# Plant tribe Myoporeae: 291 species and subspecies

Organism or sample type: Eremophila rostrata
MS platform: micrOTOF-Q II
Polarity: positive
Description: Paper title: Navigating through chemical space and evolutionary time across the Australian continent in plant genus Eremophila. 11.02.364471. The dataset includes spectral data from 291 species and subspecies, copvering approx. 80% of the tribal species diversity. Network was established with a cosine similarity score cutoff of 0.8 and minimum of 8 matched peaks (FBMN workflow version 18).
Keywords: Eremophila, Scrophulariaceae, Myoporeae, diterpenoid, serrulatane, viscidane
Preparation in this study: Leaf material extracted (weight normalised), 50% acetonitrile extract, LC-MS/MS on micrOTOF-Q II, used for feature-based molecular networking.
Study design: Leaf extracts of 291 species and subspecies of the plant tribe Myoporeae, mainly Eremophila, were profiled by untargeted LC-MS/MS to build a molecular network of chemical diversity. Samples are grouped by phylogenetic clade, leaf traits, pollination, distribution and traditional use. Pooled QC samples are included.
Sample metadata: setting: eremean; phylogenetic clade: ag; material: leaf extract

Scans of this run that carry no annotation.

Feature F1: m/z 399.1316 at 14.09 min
111.0804:999 249.1438:141 112.0819:129 243.0648:114 271.0586:99 83.0472:61 69.0333:60 135.0447:59 272.0632:42 215.0753:41 153.0161:41 149.0244:36 69.0664:35

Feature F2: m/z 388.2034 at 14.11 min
249.1470:999 250.1519:184 83.0488:118 105.0643:37 373.4354:29 163.1272:28 251.1621:28

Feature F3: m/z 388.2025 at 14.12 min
249.1478:999 250.1487:154 83.0479:144 105.0309:32 201.0931:23 193.0876:17 265.1305:17 111.0379:17 179.0958:17 250.0907:17

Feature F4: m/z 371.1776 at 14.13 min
249.1446:999 83.0488:358 250.1562:115 257.0770:98 167.0315:61 84.0523:48 251.1625:44 151.0990:40 190.0902:39 72.0726:36

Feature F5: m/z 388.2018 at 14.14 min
249.1476:999 250.1480:174 83.0478:170 151.0714:33 105.0335:24 119.0847:19 193.0950:18 249.2655:18 329.1681:16 138.1274:15 145.0583:15 137.0914:14 84.0551:13

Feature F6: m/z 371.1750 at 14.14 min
249.1465:999 83.0485:482 250.1470:183 257.0784:117 229.0837:92 167.0327:82 251.1682:64 285.0793:62 93.0665:55 151.0729:55 84.0533:50 105.0684:42 209.0432:39 147.0801:37 185.1474:35 123.0834:33 184.1337:32

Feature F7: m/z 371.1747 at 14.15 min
249.1499:999 83.0481:581 250.1518:211 257.0800:95 71.0464:59 167.0298:55 285.1479:55 303.0764:51 190.1611:48 229.0798:48 285.0647:46 303.1165:42 163.0285:38 168.0312:36 249.2395:33 123.0764:32

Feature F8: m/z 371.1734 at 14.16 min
249.1492:999 83.0479:417 167.0304:217 250.1493:215 257.0754:215 229.0805:84 285.0676:79 163.0539:68 95.0862:61 258.1026:52 137.1314:45 303.0871:44 84.0501:42 249.0060:42 71.0459:40

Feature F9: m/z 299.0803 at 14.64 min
284.0662:999 256.0789:464 167.0241:318 159.0355:309 231.1277:239 182.0062:217

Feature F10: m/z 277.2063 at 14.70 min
93.0687:999 79.0529:878 121.1006:550 107.0852:510 81.0696:427 135.1146:362 91.0556:275 95.0838:251 67.0537:220 119.0879:165 94.0726:138 83.0812:123 137.0584:123 105.0694:109 69.0744:104 171.1173:104 77.0394:94 131.0842:74 133.1018:71 147.0784:71 149.1319:71 108.0888:70 157.1059:68 109.0963:60 136.1168:59 147.1155:59 122.1075:55 80.0580:54 97.0997:53 121.0612:53 92.0571:51 161.1267:49 95.0444:44 109.0690:44 161.0904:43 85.0606:42

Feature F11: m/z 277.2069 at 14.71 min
93.0701:999 79.0537:649 107.0848:510 121.1003:440 135.1151:386 81.0702:305 105.0700:236 67.0539:210 91.0536:205 95.0867:183 119.0842:151 94.0723:128 77.0394:116 69.0694:113 133.1019:113 147.1185:97 109.1037:92 123.1167:78 149.1322:68 122.1020:66 143.0849:63 108.0860:60 136.1216:53 111.0481:51 80.0565:48 97.0649:44 137.0614:42 147.0754:37 83.0837:36 171.1067:35 199.1189:33 109.0590:32 135.0437:31 134.1021:31 175.1392:30 83.0477:29

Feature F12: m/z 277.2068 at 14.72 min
93.0696:999 79.0541:614 107.0861:473 121.1010:358 135.1160:256 81.0697:253 67.0543:204 91.0543:190 95.0860:170 69.0689:121 105.0679:117 77.0362:110 83.0839:108 94.0720:106 119.0852:75 133.1014:72 149.1302:60 109.1017:50 80.0574:47 108.0883:46 97.0996:46 136.1202:42 147.1198:40 82.0702:34 137.0608:30 122.1000:27 147.0805:27 143.0861:26 199.1202:23 131.0844:22 117.0656:22 157.0993:22 96.0890:22 171.1088:22 129.0690:21 134.1033:21

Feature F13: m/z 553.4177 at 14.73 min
553.4231:999 301.2194:117 536.4107:81 147.1137:79 131.0863:78 527.2185:77 535.3961:77 81.0677:73 484.3551:71 107.0857:70 201.1978:68 383.3195:68 137.1333:66 469.3033:66 109.0983:65 353.2402:65 95.0861:61 93.0707:60 277.2141:60 149.1308:58 159.1049:58 535.4833:58 209.1481:56 291.2270:56 303.2240:56 215.1943:54 483.3415:54 187.1507:53 370.2829:53 105.0656:48 394.2687:48 133.1075:46 396.2793:46 411.3319:46 445.3357:46 119.0823:45

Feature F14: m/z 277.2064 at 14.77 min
93.0695:999 79.0539:707 107.0849:490 135.1159:314 121.1006:310 91.0542:253 81.0691:234 95.0843:209 67.0545:196 105.0694:137 77.0376:130 109.1013:117 119.0839:110 69.0689:105 83.0851:95 133.1004:81 149.1328:80 94.0736:74 80.0574:39 108.0918:38 71.0496:37 147.1163:37 122.1028:36 92.0560:35 131.0833:34 134.1024:31 97.0995:29 163.1473:29 123.0767:29 109.0688:25 83.0510:23 105.0426:22 159.1160:22 82.0702:21 111.0795:21 136.1218:21

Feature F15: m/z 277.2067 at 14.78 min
93.0701:999 79.0542:769 107.0851:516 121.1013:397 95.0854:302 91.0539:289 135.1170:234 81.0690:231 67.0536:225 77.0390:138 119.0850:138 69.0697:129 105.0706:129 94.0723:96 133.1008:93 109.1024:84 149.1329:84 147.1201:63 80.0574:61 108.0881:50 123.1165:40 122.1069:38 136.1221:36 97.1005:35 83.0507:35 143.0824:31 65.0401:28 161.1315:26 71.0486:24 83.0882:24 68.0557:23 82.0773:22 78.0431:22 123.0766:21 105.0437:21 150.1416:20

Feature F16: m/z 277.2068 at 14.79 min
93.0695:999 79.0540:808 107.0855:545 91.0543:313 121.1021:294 135.1167:258 81.0706:225 67.0542:223 95.0864:201 149.1305:169 77.0384:135 105.0697:127 133.1004:105 69.0700:100 109.0997:97 94.0739:91 83.0857:77 119.0847:70 147.1147:55 122.1055:44 131.0855:43 80.0563:42 97.0995:41 147.0781:40 71.0477:32 108.0886:31 136.1183:31 97.0617:31 123.1156:28 95.0498:26 68.0576:26 92.0586:23 103.0526:22 111.0781:20 110.1023:19 65.0393:19

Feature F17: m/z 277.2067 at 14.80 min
93.0698:999 79.0542:620 107.0846:406 121.1014:336 81.0694:228 91.0535:226 135.1158:199 95.0853:178 77.0387:147 69.0689:135 67.0539:130 105.0698:124 119.0854:93 94.0733:89 109.0990:83 149.1320:67 83.0853:63 133.1014:52 147.1184:43 136.1179:39 131.0820:38 97.0981:37 97.0263:35 122.1076:34 85.0636:33 80.0580:32 123.1145:30 95.0514:29 117.0701:26 83.0475:26 147.0797:24 143.0836:22 199.1095:22 145.1017:20 96.0947:19 159.1100:19

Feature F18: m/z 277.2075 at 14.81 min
93.0697:999 79.0538:704 107.0845:438 121.1006:355 81.0694:297 91.0541:246 135.1163:232 95.0851:181 67.0547:172 105.0692:152 77.0378:126 69.0694:115 133.1021:85 119.0865:79 109.1019:71 149.1332:62 83.0867:57 108.0861:57 94.0755:47 147.1191:42 82.0733:35 80.0600:34 143.0855:30 136.1207:30 85.0627:29 122.1048:29 92.0563:28 123.1158:26 147.0800:26 161.1277:25 145.0995:23 117.0715:23 83.0458:22 95.0496:22 97.1006:20 109.0561:18

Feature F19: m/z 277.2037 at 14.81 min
93.0692:999 79.0538:795 107.0849:422 121.1014:352 135.1164:330 95.0856:271 91.0542:244 81.0697:221 105.0702:158 77.0388:148 67.0539:147 119.0856:117 149.1331:98 94.0716:87 109.1024:85 69.0697:83 133.0993:75 147.1147:48 83.0860:48 80.0590:46 108.0855:42 143.0845:40 71.0477:39 131.0852:36 97.1035:35 95.0470:34 136.1205:28 105.0442:27 122.1030:25 157.0978:24 123.1154:24 68.0558:23 134.1033:23 82.0766:22 161.1302:22 109.0632:21

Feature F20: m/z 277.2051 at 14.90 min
93.0697:999 79.0543:674 107.0851:474 121.1007:319 91.0544:302 95.0852:246 67.0538:232 135.1165:223 81.0705:193 77.0381:164 105.0705:156 109.1009:145 94.0735:99 119.0890:83 133.1015:79 149.1338:78 69.0667:65 143.0807:60 83.0846:58 108.0899:50 147.1156:48 95.0486:48 80.0565:44 131.0841:41 117.0691:40 78.0433:34 157.0971:32 277.2091:31 83.0611:29 82.0719:28 122.1002:28 136.1264:28 147.0824:27 65.0477:25 85.0653:24 123.1125:23

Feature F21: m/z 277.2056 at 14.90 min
93.0698:999 79.0543:674 107.0853:413 121.1003:292 91.0549:224 135.1175:212 81.0697:199 67.0539:169 95.0847:147 83.0840:107 77.0381:98 109.0992:90 94.0718:85 119.0848:79 69.0702:74 149.1316:67 133.1041:65 105.0707:64 82.0727:37 92.0601:34 161.1301:34 131.0837:33 80.0592:32 143.0903:32 95.0493:30 108.0875:25 147.0750:25 145.0963:25 109.0623:24 147.1172:24 97.0676:23 117.0672:22 123.1165:21 97.1042:21 171.1098:20 148.1223:20

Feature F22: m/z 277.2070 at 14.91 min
93.0700:999 79.0538:575 107.0857:355 121.1010:238 91.0543:220 135.1167:207 81.0689:174 95.0859:168 67.0542:153 77.0384:138 105.0710:97 109.1003:89 119.0838:82 69.0705:72 133.1009:68 149.1325:65 83.0837:63 94.0760:54 80.0574:34 92.0583:30 105.0489:28 122.1045:28 109.0641:26 108.0920:25 131.0889:25 97.0988:23 147.1153:23 129.0706:22 123.1164:21 83.0485:21 97.0266:21 161.1403:18 171.1203:17 95.1174:16 235.1904:15 121.0614:15

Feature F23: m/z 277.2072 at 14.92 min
93.0697:999 79.0539:619 107.0855:371 121.1013:325 135.1157:259 81.0691:238 91.0539:218 67.0533:192 95.0848:166 105.0698:151 77.0382:105 133.1008:103 119.0849:97 69.0700:95 109.0997:87 94.0721:83 83.0851:79 147.1236:48 149.1342:43 80.0577:43 122.1064:39 108.0858:35 97.1003:32 145.1040:27 92.0576:26 85.0668:25 95.0470:23 159.1189:23 97.0631:21 136.1205:21 123.1149:20 171.1179:20 161.1343:19 163.1445:19 175.1462:18 157.0995:18

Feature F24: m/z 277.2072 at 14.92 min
93.0696:999 79.0545:572 107.0853:333 121.1018:268 135.1171:250 91.0538:226 81.0693:192 95.0848:187 67.0546:174 105.0694:159 109.1025:106 77.0381:103 94.0730:77 119.0879:76 133.0988:52 149.1322:52 69.0700:47 97.1000:44 83.0864:42 95.0471:41 108.0899:38 123.1153:37 147.1149:34 80.0564:33 97.0635:29 171.1214:28 106.0733:26 71.0487:26 122.1042:25 136.1190:24 131.0867:22 96.0904:22 175.1458:18 199.1383:18 85.0661:17 129.0655:16

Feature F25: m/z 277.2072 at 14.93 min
93.0699:999 79.0539:555 107.0847:423 121.1014:314 135.1162:284 91.0544:241 81.0703:228 67.0542:180 95.0858:146 105.0685:128 77.0388:122 69.0708:92 133.1006:89 109.1012:72 149.1333:70 94.0741:67 119.0867:67 122.1045:46 80.0570:44 83.0866:42 136.1206:38 147.1188:36 117.0716:28 108.0938:25 145.0990:24 123.1176:24 92.0612:22 159.1108:22 85.0648:21 109.0635:20 131.0814:19 95.0463:18 161.1321:18 82.0763:18 148.1247:18 157.1022:17

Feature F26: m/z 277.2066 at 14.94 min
93.0695:999 79.0539:511 107.0852:325 135.1153:261 121.1015:255 81.0699:234 91.0535:203 95.0852:160 67.0543:147 94.0721:117 105.0690:109 69.0693:104 77.0382:99 133.0994:99 149.1310:74 119.0848:73 109.0994:73 83.0865:65 147.1180:43 122.1054:42 136.1210:36 80.0574:35 123.1159:33 97.1001:31 108.0890:27 117.0694:25 85.0625:21 95.0508:19 143.0865:19 129.0671:19 96.0886:19 131.0858:18 161.1328:17 145.0998:16 105.0411:16 109.0651:16

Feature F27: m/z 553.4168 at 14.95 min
553.4225:999 535.4237:114 133.1020:63 517.4067:62 369.2779:62 227.1776:56 483.3528:54 131.0861:53 518.4168:52 277.2130:50 95.0855:49 327.2236:49 105.0753:48 447.3202:48 185.1351:48 161.1329:46 159.1176:45 329.2471:45 357.2572:45 81.0633:45 303.2294:44 145.0990:43 369.3464:42 283.2293:42 331.2654:41 341.2554:40 353.2418:40 355.2993:40 121.0964:40 355.2487:39 380.3082:39 484.4493:38 183.1151:38 365.2656:38 175.1587:37 393.3119:37

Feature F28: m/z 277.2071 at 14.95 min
93.0698:999 79.0541:729 107.0860:474 91.0538:311 121.1005:309 135.1160:252 81.0697:215 95.0839:185 67.0537:153 105.0691:101 119.0853:95 133.1022:93 77.0372:93 69.0709:62 83.0854:62 109.1023:61 94.0720:59 80.0585:53 149.1312:46 147.1158:44 122.1032:42 97.1028:37 123.1159:36 108.0892:35 71.0482:33 131.0832:30 161.1292:29 109.0583:27 96.0877:25 136.1217:24 83.0473:24 113.0546:24 106.0718:24 69.0356:24 110.0979:21 123.0787:20

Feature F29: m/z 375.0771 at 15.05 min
105.0322:999 77.0356:140 302.2195:76 106.0393:66 107.0322:64 293.1928:58

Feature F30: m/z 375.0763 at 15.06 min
105.0336:999 138.0842:61 294.1616:58

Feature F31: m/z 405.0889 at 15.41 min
405.0915:999 105.0325:937 77.0397:57 106.0356:53

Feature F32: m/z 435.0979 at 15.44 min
135.0437:999 105.0324:880 136.0487:138 77.0477:136 389.9863:101 255.0858:94 247.1547:90

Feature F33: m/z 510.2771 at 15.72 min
261.1096:999 493.2567:591 327.1629:342 262.1165:244 494.2603:224 299.1671:186 281.1511:164 309.1409:145 167.1091:134 105.0716:130 243.1014:101 447.2476:101 271.1717:100 149.0912:86 495.2667:86 465.2546:82 257.1598:81 193.0891:77 151.0708:75 476.2555:74 263.1207:72 121.1005:71 233.1595:70 111.0416:69 267.1440:66 292.9079:61 303.1906:60 457.2429:55 475.2444:54 171.1289:52 187.1352:51 159.1154:50 245.1644:49

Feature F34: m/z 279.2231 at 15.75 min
81.0687:999 95.0861:773 67.0537:708 109.0999:321 79.0545:152 93.0702:138 97.0293:125 123.1118:106 107.0858:95 82.0715:94 119.0819:92 105.0667:90 69.0680:79 83.0863:74 96.0866:73 147.0804:72 111.0406:72 135.1206:63 117.0653:61 91.0538:60 133.0955:57 137.1289:53 110.1059:48 135.0794:47 199.1109:47 149.1036:46 245.1169:46 159.0825:44 217.1208:43 65.0372:42 122.1082:37 147.1219:37 94.0672:36 137.0955:36 151.0761:35 182.0391:34

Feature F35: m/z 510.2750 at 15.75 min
261.1095:999 493.2593:342 327.1654:180 262.1213:142 243.1015:137 494.2563:131 105.0733:130 309.1476:108 151.0754:102 299.1605:74 271.1711:72 211.1427:70 465.2672:65 257.1535:61 475.2511:60 167.0964:58 169.0941:57 233.1549:57 281.1497:55 189.1118:53 161.0758:51 184.0949:51 263.1402:51 447.2760:51 175.0734:50 167.1770:49 193.0802:48 273.1396:48 300.1721:47 93.0683:46 121.0964:45 159.0947:44 430.2384:44 249.1351:43 361.2009:43 379.2347:41

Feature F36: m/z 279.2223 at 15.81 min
81.0693:999 67.0535:826 95.0861:699 109.1000:281 93.0689:137 79.0525:125 107.0857:84 123.1179:73 96.0881:61 149.1345:57 135.1161:56 173.1307:55 119.0850:53 69.0682:51 65.0370:40 145.0986:40 131.0863:38 82.0730:37 97.0282:35 109.0643:34 68.0561:34 105.0683:34 91.0557:33 113.0589:29 149.0911:28 121.1021:28 199.1099:28 117.0814:27 135.0797:27 110.1025:26 123.0800:26 191.1400:26 97.0614:25 137.1327:24 143.0829:23 147.0797:22

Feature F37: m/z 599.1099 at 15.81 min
330.0690:999 599.1136:786 329.0666:632 271.0601:523 331.0790:237 301.0676:108 272.0744:72 121.1193:61 241.0424:41 270.0573:38 272.1536:36 315.0758:36 303.0620:36

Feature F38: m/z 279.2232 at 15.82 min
81.0695:999 67.0534:783 95.0858:670 109.1012:318 79.0544:151 93.0686:113 131.0847:89 69.0682:86 107.0862:78 83.0873:67 105.0675:67 119.0823:67 123.1183:63 135.1190:60 68.0576:56 82.0729:54 137.1322:52 121.1065:51 96.0872:47 145.1031:46 147.1155:41 149.1333:41 65.0386:40 97.0630:34 133.1042:33 85.0620:33 91.0547:33 159.1145:33 97.1013:33 97.0281:29 163.1152:28 149.0955:27 135.0813:27 173.1354:26 147.0817:26 217.1183:26

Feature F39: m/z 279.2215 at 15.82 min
81.0698:999 95.0851:907 67.0545:855 109.1003:272 79.0538:145 93.0694:141 135.1152:134 107.0837:110 121.1000:110 82.0728:103 123.1185:86 69.0682:85 119.0840:58 96.0890:57 83.0843:57 91.0538:53 199.1083:47 149.1316:45 173.1307:43 147.0807:40 147.1164:40 159.1162:38 68.0561:38 131.0837:36 137.1344:35 171.1147:35 105.0686:31 121.0645:28 65.0400:27 145.1020:27 94.0705:26 111.0419:26 133.0989:26 117.0673:25 85.0609:25 80.0618:24

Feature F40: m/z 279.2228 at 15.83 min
81.0697:999 95.0853:966 67.0541:859 109.1019:224 93.0680:183 79.0533:169 121.1013:137 107.0844:112 135.1171:107 123.1158:97 82.0716:88 105.0691:65 69.0703:62 173.1323:62 131.0851:57 96.0881:55 119.0864:49 91.0539:47 149.1341:42 68.0586:41 149.0937:38 85.0639:36 199.1135:34 147.0819:28 159.1179:28 83.0865:27 137.1287:26 145.1005:26 80.0544:25 123.0831:24 65.0395:24 133.1008:23 175.1501:22 151.1457:22 121.0679:21 110.1042:20
